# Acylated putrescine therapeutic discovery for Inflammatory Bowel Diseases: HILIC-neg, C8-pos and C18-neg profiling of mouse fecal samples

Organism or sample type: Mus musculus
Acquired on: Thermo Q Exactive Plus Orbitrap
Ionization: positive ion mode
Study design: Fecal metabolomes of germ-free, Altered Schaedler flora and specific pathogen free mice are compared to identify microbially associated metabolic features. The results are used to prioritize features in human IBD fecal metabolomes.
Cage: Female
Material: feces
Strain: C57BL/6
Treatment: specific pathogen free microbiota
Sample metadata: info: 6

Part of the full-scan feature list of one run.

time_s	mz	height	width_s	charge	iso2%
605	534.525	4.9e5	4	1	-
605	744.594	4.3e5	3	1	20
605	749.549	3.2e5	3	1	25
605	636.629	9.0e5	4	1	-
605	690.638	5.4e5	4	1	12
605	631.562	4.8e5	6	1	9
605	768.666	3.3e5	3	1	14
606	682.671	1.2e6	4	1	12
606	704.654	7.9e5	4	1	-
606	658.611	3.5e5	4	1	-
606	536.438	8.2e5	4	-	-
606	712.682	1.6e6	6	1	12
607	734.664	1.2e6	6	1	-
607	648.630	6.6e5	3	1	-
608	584.562	3.9e5	4	1	-
608	628.604	4.4e5	3	1	-
608	650.645	9.6e5	5	1	-
608	831.523	9.4e5	5	3	-
608	620.577	7.5e5	3	1	15
609	527.480	1.3e6	4	1	6
609	672.627	9.3e5	5	1	-
609	505.498	5.8e5	4	1	-
609	536.541	5.1e5	4	1	-
609	668.619	3.8e5	4	1	-
609	716.653	4.1e5	5	1	10
609	694.671	4.9e5	5	1	-
609	572.541	6.7e5	5	-	-
609	648.608	5.7e5	4	1	27
609	673.575	4.6e5	4	1	-
609	538.454	3.6e5	4	-	-
610	653.564	3.6e5	4	1	66
610	577.497	4.8e5	4	1	11
610	573.544	3.2e5	5	-	-
612	654.622	4.9e5	3	1	14
612	838.662	1.2e6	4	1	7
613	832.703	1.3e6	4	1	18
613	536.438	1.4e6	4	1	-
613	535.431	3.4e5	3	-	-
613	397.383	3.2e5	6	-	-
613	515.480	9.6e5	5	-	-
613	493.498	8.7e5	4	1	7
613	686.645	3.6e5	6	-	-
614	657.580	3.1e5	4	-	-
615	516.484	4.0e5	4	1	-
615	531.514	7.0e5	5	-	-
615	562.556	1.2e6	5	1	-
615	569.471	7.2e5	9	1	9
616	524.541	4.3e5	5	1	-
616	532.518	3.0e5	5	1	-
617	699.591	5.6e5	4	1	13
617	674.642	1.4e6	6	1	10
617	718.669	1.2e6	5	1	13
617	543.493	1.0e6	8	1	11
617	694.635	4.8e5	4	1	-
619	727.567	8.8e5	4	1	-
619	653.564	7.8e5	3	1	14
620	648.608	1.3e6	4	1	-
620	758.609	8.1e5	4	1	16
620	863.675	4.1e5	5	1	20
620	913.770	3.1e5	7	1	-
621	912.766	5.3e5	7	-	-
621	917.721	7.7e5	6	1	20
622	541.496	4.2e5	4	1	-
622	664.661	1.0e6	4	1	-
622	536.541	9.8e5	4	1	-
622	686.643	1.1e6	4	1	-
623	574.556	5.2e5	6	1	-
623	633.580	3.2e5	4	1	-
624	910.751	4.1e5	6	1	-
624	915.707	3.2e5	6	1	-
626	788.711	7.6e5	6	1	16
626	529.496	3.9e5	5	1	-
626	525.544	3.4e5	5	1	-
627	659.595	5.5e5	5	1	-
627	893.721	1.3e6	6	1	19
627	888.766	1.3e6	5	1	20
627	524.541	9.3e5	5	-	-
627	507.514	3.1e5	5	1	-
627	583.464	1.2e6	6	1	10
627	567.490	7.6e5	7	1	12
627	766.729	6.3e5	6	1	-
627	688.658	5.2e5	5	1	12
627	636.665	2.9e5	4	1	-
628	666.676	9.7e5	4	1	11
628	564.542	9.4e5	4	-	-
628	577.554	5.1e5	4	1	-
628	637.613	3.8e5	5	1	-
628	463.430	3.3e5	4	1	-
628	817.611	4.7e5	5	-	-
628	835.600	1.1e6	4	1	23
629	828.686	1.8e6	4	1	18
629	576.550	1.0e6	5	-	-
629	690.582	4.1e5	4	1	-
629	664.660	1.3e6	4	1	-
629	812.656	4.9e5	5	1	-
630	1024.770	4.8e5	5	1	-
630	1044.746	3.5e5	5	-	-
632	886.750	4.5e5	5	1	-
632	891.706	3.1e5	5	1	-
632	612.594	3.1e5	4	1	-
632	678.676	9.7e5	5	1	-
632	700.658	8.7e5	5	1	-
633	564.572	5.6e5	5	1	-
633	919.737	3.7e5	7	-	-
634	533.530	6.3e5	5	-	-
634	555.512	1.4e6	5	1	-
635	914.782	3.2e5	9	1	21
636	638.588	5.7e5	3	1	11
636	864.766	5.0e5	4	1	20
636	869.723	4.5e5	4	1	22
636	818.700	4.4e5	4	1	19
638	581.527	5.4e5	8	1	-
638	754.650	4.1e5	4	1	21
639	702.674	1.7e6	4	1	13
639	841.611	6.9e5	4	1	19
639	836.656	7.1e5	4	1	21
639	1058.762	3.9e5	6	-	-
640	832.241	1.9e6	3	1	67
640	576.572	1.4e6	6	1	-
640	538.556	3.3e5	6	1	-
640	590.588	3.1e5	7	-	-
640	666.582	3.7e5	5	1	15
641	678.676	1.5e6	4	1	-
641	722.666	3.8e5	3	1	-
641	700.658	5.2e5	4	1	-
641	727.623	4.1e5	3	1	12
642	895.737	5.5e5	4	1	19
642	890.782	4.8e5	4	1	-
644	551.425	5.0e5	21	1	-
644	912.766	6.3e5	4	1	-
644	917.722	3.7e5	5	1	-
645	832.715	4.4e5	5	1	-
646	661.611	3.9e5	5	1	-
646	826.671	9.1e5	4	1	19
646	833.584	4.7e5	4	1	24
647	614.588	3.3e5	4	1	-
650	958.748	5.4e5	6	1	-
651	687.627	4.6e5	5	1	-
651	716.669	4.1e5	4	1	17
651	715.600	3.9e5	7	1	-
652	397.383	3.1e5	9	-	-
652	449.154	3.9e5	98	-	-
652	552.572	5.4e5	6	1	9
652	766.650	3.9e5	4	1	-
652	771.605	3.3e5	4	-	-
653	830.758	1.0e6	6	1	17
653	809.779	4.3e5	5	-	-
654	888.766	3.4e5	5	1	-
654	640.603	4.9e5	4	1	-
654	645.558	4.1e5	4	1	19
654	808.776	7.4e5	6	-	-
655	408.309	6.5e5	96	-	-
657	583.543	3.2e5	7	1	14
658	768.665	1.5e6	4	1	16
658	773.620	1.3e6	3	1	16
658	789.594	3.3e5	3	1	25
659	578.587	7.6e5	6	1	11
659	740.676	4.7e5	5	1	19
660	841.610	1.5e6	7	-	-
660	914.780	3.6e5	4	1	-
660	843.617	3.1e5	6	-	-
660	840.603	3.2e5	7	-	-
661	842.613	9.2e5	7	-	-
661	836.655	1.4e6	5	1	24
661	834.587	1.4e6	5	-	-
661	853.681	8.1e5	5	-	-
661	535.378	3.9e5	4	1	-
661	854.681	8.3e5	4	1	-
661	399.252	3.8e5	5	1	-
661	467.316	3.7e5	4	1	-
662	603.441	3.1e5	4	1	-
662	835.589	5.5e5	5	-	-
662	972.763	4.5e5	6	1	-
662	645.488	4.0e5	4	-	-
662	713.551	3.4e5	3	1	27
663	897.694	1.0e6	4	1	20
667	882.734	1.4e6	4	1	22
667	857.585	3.0e5	4	1	30
667	887.689	1.3e6	4	1	18
669	711.605	8.1e5	6	1	14
669	689.642	6.6e5	4	1	-
669	409.383	5.8e5	6	1	-
669	667.660	4.1e5	4	1	15
669	960.763	8.5e5	6	1	20
669	659.465	3.2e5	6	-	-
671	868.739	8.3e5	5	1	25
671	906.260	1.1e6	3	1	71
672	873.695	6.1e5	4	1	20
673	361.327	6.4e5	25	1	-
673	278.245	3.2e5	25	-	-
676	915.684	1.8e6	4	1	25
677	768.708	7.3e5	6	1	-
678	986.779	5.5e5	6	1	-
678	710.645	3.0e5	4	1	-
678	773.663	3.0e5	6	-	-
678	397.383	3.5e5	5	1	-
679	844.740	9.8e5	4	1	17
679	856.740	3.4e5	4	1	-
679	849.695	5.6e5	4	1	21
683	711.605	1.1e6	3	1	-
683	720.665	3.2e5	4	1	-
683	706.650	1.9e6	3	1	-
684	606.619	3.5e5	5	1	-
684	713.620	5.1e5	5	1	13
684	884.770	1.6e6	3	1	20
684	891.684	1.1e6	4	1	29
684	409.383	9.9e5	4	1	-
684	974.778	5.8e5	7	1	23
684	794.724	3.5e5	5	1	-
684	709.668	3.3e5	6	-	-
685	787.579	3.3e5	4	1	-
685	780.665	6.3e5	4	1	20
686	787.678	3.1e5	4	1	-
686	782.723	6.9e5	5	1	-
687	784.732	1.3e6	3	1	18
687	820.739	1.1e6	4	1	16
687	789.688	4.8e5	2	1	17
687	825.695	4.2e5	3	1	20
688	858.754	7.7e5	3	1	-
689	918.702	1.8e6	6	1	16
689	330.337	6.4e5	58	-	-
689	897.865	4.3e5	3	1	-
689	695.690	4.2e5	3	1	-
689	938.794	3.5e5	5	1	28
689	879.743	3.3e5	3	-	-
692	860.769	3.7e5	3	1	-
693	369.351	5.0e5	5	1	-
693	851.710	1.5e6	4	1	-
693	664.603	1.1e6	4	1	-
693	669.558	6.5e5	3	1	12
693	696.665	6.1e5	3	1	16
694	884.771	4.7e5	4	1	-
695	801.694	6.7e5	3	1	17
695	798.746	3.3e5	5	-	-
696	796.739	1.8e6	4	1	-
696	834.755	3.2e5	7	1	22
697	855.744	3.0e5	2	1	28
697	258.206	8.4e5	347	-	-
697	279.159	4.2e5	254	-	-
697	329.005	3.2e5	262	-	-
698	863.691	1.6e6	4	1	23
698	894.734	9.4e5	4	1	-
698	431.352	3.2e5	4	1	-
699	713.620	6.8e5	3	1	-
699	842.702	1.4e6	5	1	22
699	825.675	1.0e6	4	1	-
699	856.716	3.1e5	3	1	18
700	847.657	1.5e6	4	1	21
700	980.278	9.0e5	3	1	81
700	695.573	5.0e5	3	1	-
700	690.618	7.7e5	5	1	-
700	683.573	6.1e5	7	1	-
700	381.351	5.4e5	5	1	-
700	704.634	7.0e5	3	1	-
701	827.712	5.8e5	3	1	17
701	988.794	5.8e5	8	-	-
701	860.770	5.1e5	4	1	-
701	802.764	3.5e5	3	1	-
702	989.797	3.6e5	8	-	-
702	940.808	3.0e5	4	-	-
703	678.618	1.4e6	7	-	-
703	289.293	7.3e5	301	-	-
703	834.826	3.0e5	3	1	-
704	679.621	7.6e5	8	-	-
704	383.367	3.3e5	5	-	-
704	316.321	1.3e6	323	-	-
705	810.755	9.9e5	5	1	15
705	870.703	4.8e5	5	1	12
705	634.650	4.5e5	4	-	-
706	869.700	8.5e5	5	-	-
706	924.801	7.6e5	5	1	26
707	682.648	3.6e5	6	-	-
707	891.741	3.5e5	4	1	20
707	1066.656	3.7e5	7	-	-
708	929.756	3.3e5	3	1	27
708	370.355	1.4e6	4	1	-
708	687.547	4.1e5	3	1	21
709	680.634	1.3e6	4	1	-
710	836.770	3.1e5	5	1	-
711	882.745	5.5e5	5	-	-
711	878.798	3.8e5	3	-	-
711	883.735	3.6e5	3	1	-
713	718.649	4.2e5	4	1	-
713	675.607	3.9e5	5	1	-
713	961.932	3.0e5	6	-	-
713	713.563	4.3e5	3	1	15
714	829.725	1.5e6	4	1	18
714	397.383	8.8e5	4	1	-
714	710.680	5.9e5	4	1	-
714	826.776	8.4e5	4	-	-
715	838.785	5.7e5	4	1	22
715	862.785	4.8e5	5	1	-
716	410.386	1.7e6	5	1	-
716	921.730	1.6e6	4	-	-
717	922.734	1.1e6	5	1	-
717	720.665	8.9e5	4	1	19
717	908.766	6.3e5	5	1	-
718	862.857	3.6e5	4	1	-
720	864.802	8.9e5	4	1	-
720	871.716	3.9e5	5	1	-
720	889.805	3.5e5	4	-	-
720	701.563	4.6e5	5	-	-
721	931.773	1.1e6	4	1	26
721	647.574	6.7e5	4	1	12
721	642.619	4.1e5	4	-	-
721	866.810	3.2e5	5	1	-
722	857.750	8.4e5	5	1	17
724	838.786	4.5e5	6	1	21
725	890.817	1.6e6	4	1	23
725	897.731	9.0e5	5	1	29
726	673.589	1.7e6	4	1	13
727	713.618	3.6e5	5	1	18
728	768.723	3.7e5	8	1	-
729	734.681	6.8e5	5	1	16
730	870.712	1.2e6	4	1	-
730	1054.297	6.3e5	3	1	77
730	875.668	6.1e5	5	1	-
730	677.623	3.0e5	5	1	-
730	697.661	5.9e5	5	-	-
731	923.746	5.4e5	5	1	27
731	916.832	1.2e6	4	1	24
731	716.582	4.2e5	6	-	-
731	385.383	3.3e5	5	-	-
732	687.605	1.3e6	12	-	-
732	715.579	8.2e5	6	-	-
732	684.657	3.4e5	4	-	-
733	661.590	3.8e5	5	1	-
734	857.757	6.5e5	4	1	-
734	714.624	4.7e5	6	1	-
734	948.781	3.7e5	3	1	26
735	713.621	8.3e5	7	-	-
736	933.789	9.9e5	4	1	23
736	930.840	4.6e5	4	-	-
736	896.773	3.6e5	1	1	-
736	872.770	3.4e5	2	-	-
736	898.785	3.1e5	1	-	-
738	688.609	6.4e5	5	-	-
739	831.723	1.4e6	4	1	-
739	853.704	1.0e6	5	1	21
739	431.352	7.7e5	4	1	-
740	883.773	9.0e5	5	1	22
740	842.775	3.7e5	5	1	26
743	717.595	4.5e5	6	1	-
743	710.681	1.1e6	4	1	14
743	399.399	7.0e5	5	1	-
743	679.639	5.4e5	4	1	18
744	684.666	3.9e5	5	1	14
745	675.605	1.4e6	5	1	15
745	670.650	9.1e5	5	1	11
746	918.848	3.2e5	4	1	27
746	909.788	1.3e6	5	1	21
747	423.399	1.7e6	9	1	6
748	727.636	5.6e5	5	1	17
748	722.681	4.4e5	5	1	20
751	930.849	1.1e6	5	1	24
751	935.804	5.5e5	5	1	27
751	689.621	4.3e5	5	1	16
755	880.833	5.0e5	5	-	-
756	881.837	3.2e5	5	1	-
758	849.746	3.0e5	4	-	-
758	956.865	3.2e5	6	1	25
759	677.621	3.4e5	5	1	-
760	920.859	7.3e5	4	1	25
760	925.814	4.6e5	4	1	23
761	906.849	3.2e5	5	1	22
763	703.637	1.0e6	5	-	-
763	699.685	3.6e5	4	-	-
763	399.399	3.6e5	10	1	-
764	698.682	6.3e5	5	-	-
764	704.640	5.6e5	5	-	-
769	932.865	4.0e5	5	1	-
769	922.875	7.7e5	4	1	25
769	927.830	5.1e5	4	1	23
770	943.731	4.3e5	4	1	37
770	228.933	3.6e5	198	-	-
771	938.776	4.4e5	5	-	-
771	397.383	3.0e5	6	1	-
772	939.779	3.6e5	4	-	-
778	296.921	3.1e5	203	-	-
778	381.297	3.0e5	121	-	-
782	409.383	3.2e5	6	-	-
788	296.220	1.4e6	143	-	-
788	370.387	4.8e5	141	-	-
788	449.154	4.4e5	123	-	-
792	278.245	4.2e5	119	-	-
793	304.285	4.5e5	260	-	-
797	408.309	7.1e5	135	-	-
797	280.188	3.2e5	135	-	-
803	988.921	1.1e6	5	1	29
803	993.877	7.8e5	5	1	32
807	369.384	1.8e6	154	-	-
808	327.008	3.0e5	281	-	-
809	306.277	6.9e5	121	-	-
810	264.961	3.1e5	124	-	-
811	282.905	1.5e6	114	-	-
811	344.875	3.9e5	84	-	-
811	288.922	1.1e6	135	-	-
812	409.383	4.8e5	7	-	-
812	417.369	4.8e5	160	-	-
813	995.892	7.9e5	5	1	29
